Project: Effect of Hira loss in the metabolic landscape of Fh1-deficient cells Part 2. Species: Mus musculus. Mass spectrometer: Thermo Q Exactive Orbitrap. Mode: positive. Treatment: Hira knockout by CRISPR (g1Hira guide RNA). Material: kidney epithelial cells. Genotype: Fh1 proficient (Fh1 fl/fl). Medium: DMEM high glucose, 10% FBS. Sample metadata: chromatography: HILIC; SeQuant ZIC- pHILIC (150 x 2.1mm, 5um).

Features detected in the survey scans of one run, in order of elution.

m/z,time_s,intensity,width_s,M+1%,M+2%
147.080,554,1.2e5,25,-,-
446.066,555,4.4e5,17,-,-
502.275,555,4.1e5,15,16,-
120.030,555,3.6e5,11,-,-
120.053,555,2.6e5,5,-,-
466.228,555,2.4e5,15,-,-
147.168,555,2.2e5,15,-,-
120.073,555,2.2e5,14,-,-
399.600,555,1.8e5,12,-,-
172.110,555,1.6e5,21,-,-
524.216,555,1.5e5,6,-,-
425.178,555,1.5e5,25,-,-
761.586,555,1.5e5,10,-,-
275.258,555,1.5e5,9,-,-
241.029,555,1.4e5,6,-,-
87.044,555,1.3e5,6,-,-
103.052,555,1.2e5,12,-,-
231.133,555,1.1e5,17,-,-
120.061,556,1.1e6,12,-,-
161.092,556,9.9e5,14,6,-
213.094,556,9.8e5,49,-,-
212.105,556,8.6e5,66,-,-
120.069,556,8.5e5,11,-,-
121.063,556,4.8e5,11,-,-
212.109,556,4.6e5,45,-,-
120.071,556,3.9e5,15,-,-
120.078,556,3.3e5,9,-,-
422.184,556,2.8e5,14,-,-
191.128,556,2.4e5,6,-,-
102.051,556,2.4e5,7,-,-
421.199,556,2.2e5,14,-,-
450.060,556,2.0e5,14,-,-
488.178,556,1.7e5,20,-,-
219.047,556,1.5e5,10,-,-
760.582,556,1.5e5,17,-,-
340.122,556,1.4e5,16,-,-
608.384,556,1.3e5,21,-,-
399.144,556,1.3e5,22,-,-
143.081,558,2.4e5,21,-,-
212.059,558,2.3e5,20,-,-
